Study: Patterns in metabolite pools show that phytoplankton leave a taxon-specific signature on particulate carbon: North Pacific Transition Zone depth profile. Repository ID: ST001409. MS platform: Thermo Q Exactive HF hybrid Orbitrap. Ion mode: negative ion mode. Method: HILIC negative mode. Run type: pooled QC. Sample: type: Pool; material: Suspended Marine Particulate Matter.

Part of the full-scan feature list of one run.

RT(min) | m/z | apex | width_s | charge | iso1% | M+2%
11.97 | 82.029 | 1.1e5 | 13 | - | - | -
11.98 | 257.939 | 7.8e4 | 10 | - | - | -
11.98 | 206.952 | 7.0e4 | 7 | - | - | -
12.00 | 74.961 | 1.1e5 | 60 | - | - | -
12.00 | 96.919 | 6.9e4 | 11 | - | - | -
12.01 | 60.869 | 4.9e5 | 5 | - | - | -
12.01 | 123.056 | 8.2e4 | 6 | - | - | -
12.01 | 113.923 | 7.8e4 | 12 | - | - | -
12.04 | 170.833 | 7.6e4 | 9 | - | - | -
12.06 | 156.000 | 9.8e4 | 20 | - | - | -
12.06 | 168.050 | 9.6e4 | 29 | - | - | -
12.07 | 60.980 | 1.6e5 | 29 | - | - | -
12.07 | 100.985 | 1.3e5 | 59 | - | - | -
12.07 | 196.065 | 1.0e5 | 8 | - | - | -
12.07 | 121.051 | 9.2e4 | 10 | - | - | -
12.09 | 171.067 | 7.8e4 | 6 | - | - | -
12.09 | 160.979 | 5.7e4 | 5 | - | - | -
12.10 | 223.798 | 1.6e5 | 35 | - | - | -
12.10 | 60.974 | 1.5e5 | 26 | - | - | -
12.10 | 237.125 | 1.0e5 | 9 | - | - | -
12.10 | 148.051 | 9.5e4 | 16 | - | - | -
12.10 | 167.057 | 9.3e4 | 5 | - | - | -
12.12 | 95.979 | 1.3e5 | 32 | - | - | -
12.15 | 352.045 | 1.3e5 | 15 | - | - | -
12.15 | 268.072 | 1.1e5 | 25 | - | - | -
12.17 | 346.056 | 3.4e5 | 14 | - | - | -
12.17 | 213.784 | 7.0e4 | 7 | - | - | -
12.18 | 121.029 | 4.3e5 | 9 | - | - | -
12.18 | 61.027 | 2.4e5 | 9 | - | - | -
12.18 | 391.022 | 9.3e4 | 8 | - | - | -
12.20 | 61.003 | 2.1e5 | 34 | - | - | -
12.20 | 61.004 | 1.7e5 | 36 | - | - | -
12.21 | 170.913 | 7.8e4 | 10 | - | - | -
12.23 | 208.941 | 8.7e4 | 9 | - | - | -
12.24 | 121.029 | 3.8e5 | 10 | - | - | -
12.24 | 60.957 | 2.1e5 | 15 | - | - | -
12.24 | 96.953 | 1.2e5 | 33 | - | - | -
12.26 | 227.514 | 1.6e5 | 59 | - | - | -
12.26 | 95.957 | 1.4e5 | 21 | - | - | -
12.26 | 257.939 | 9.0e4 | 9 | - | - | -
12.26 | 160.896 | 6.6e4 | 9 | - | - | -
12.27 | 227.511 | 1.5e5 | 49 | - | - | -
12.27 | 96.918 | 7.3e4 | 5 | - | - | -
12.29 | 167.057 | 1.1e5 | 23 | - | - | -
12.30 | 60.957 | 2.6e5 | 37 | - | - | -
12.30 | 194.997 | 1.3e5 | 9 | - | - | -
12.30 | 226.054 | 9.9e4 | 23 | - | - | -
12.30 | 216.830 | 8.1e4 | 5 | - | - | -
12.32 | 60.947 | 3.0e5 | 24 | - | - | -
12.32 | 134.960 | 8.0e4 | 15 | - | - | -
12.33 | 92.024 | 2.2e5 | 7 | - | - | -
12.33 | 82.040 | 1.6e5 | 6 | - | - | -
12.33 | 98.024 | 1.0e5 | 7 | - | - | -
12.35 | 61.036 | 2.3e5 | 94 | - | - | -
12.35 | 82.029 | 1.4e5 | 15 | - | - | -
12.35 | 81.045 | 1.2e5 | 8 | - | - | -
12.36 | 102.055 | 3.6e5 | 9 | - | - | -
12.36 | 128.034 | 3.5e5 | 8 | - | - | -
12.36 | 145.051 | 3.2e5 | 9 | - | - | -
12.36 | 130.040 | 2.2e5 | 15 | - | - | -
12.38 | 203.992 | 1.6e5 | 8 | - | - | -
12.38 | 158.008 | 1.1e5 | 71 | - | - | -
12.39 | 186.025 | 3.1e5 | 9 | - | - | -
12.39 | 131.035 | 2.3e5 | 7 | - | - | -
12.39 | 163.062 | 1.8e5 | 18 | - | - | -
12.39 | 121.051 | 1.6e5 | 15 | - | - | -
12.39 | 171.138 | 1.2e5 | 34 | - | - | -
12.39 | 318.059 | 1.1e5 | 8 | - | - | -
12.39 | 162.067 | 8.5e4 | 8 | - | - | -
12.39 | 136.891 | 8.0e4 | 6 | - | - | -
12.39 | 168.836 | 5.9e4 | 12 | - | - | -
12.41 | 71.013 | 2.1e5 | 11 | - | - | -
12.41 | 101.035 | 9.5e4 | 10 | - | - | -
12.45 | 352.147 | 2.8e5 | 11 | - | - | -
12.45 | 147.029 | 1.3e5 | 49 | - | - | -
12.45 | 61.116 | 1.1e5 | 8 | - | - | -
12.45 | 76.969 | 1.0e5 | 12 | - | - | -
12.47 | 91.029 | 4.0e5 | 5 | - | - | -
12.47 | 171.067 | 2.2e5 | 15 | - | - | -
12.47 | 148.051 | 2.1e5 | 18 | - | - | -
12.47 | 433.076 | 9.8e4 | 7 | - | - | -
12.48 | 391.124 | 3.4e5 | 11 | - | - | -
12.48 | 375.119 | 2.1e5 | 7 | - | - | -
12.48 | 388.123 | 1.7e5 | 9 | - | - | -
12.48 | 170.833 | 1.2e5 | 21 | - | - | -
12.48 | 162.893 | 9.7e4 | 13 | - | - | -
12.48 | 225.796 | 7.0e4 | 15 | - | - | -
12.50 | 176.817 | 2.8e5 | 5 | - | - | -
12.50 | 180.812 | 2.2e5 | 14 | - | - | -
12.50 | 350.867 | 1.9e5 | 6 | - | - | -
12.50 | 60.979 | 1.6e5 | 15 | - | - | -
12.53 | 143.107 | 2.1e5 | 189 | - | - | -
12.53 | 98.024 | 1.1e5 | 26 | - | - | -
12.53 | 138.019 | 1.0e5 | 16 | - | - | -
12.56 | 99.969 | 2.3e5 | 60 | - | - | -
12.56 | 156.000 | 1.0e5 | 20 | - | - | -
12.59 | 122.951 | 1.3e5 | 15 | - | - | -
12.61 | 61.009 | 1.3e5 | 27 | - | - | -
12.61 | 208.941 | 1.0e5 | 24 | - | - | -
12.65 | 96.959 | 2.8e5 | 19 | - | - | -
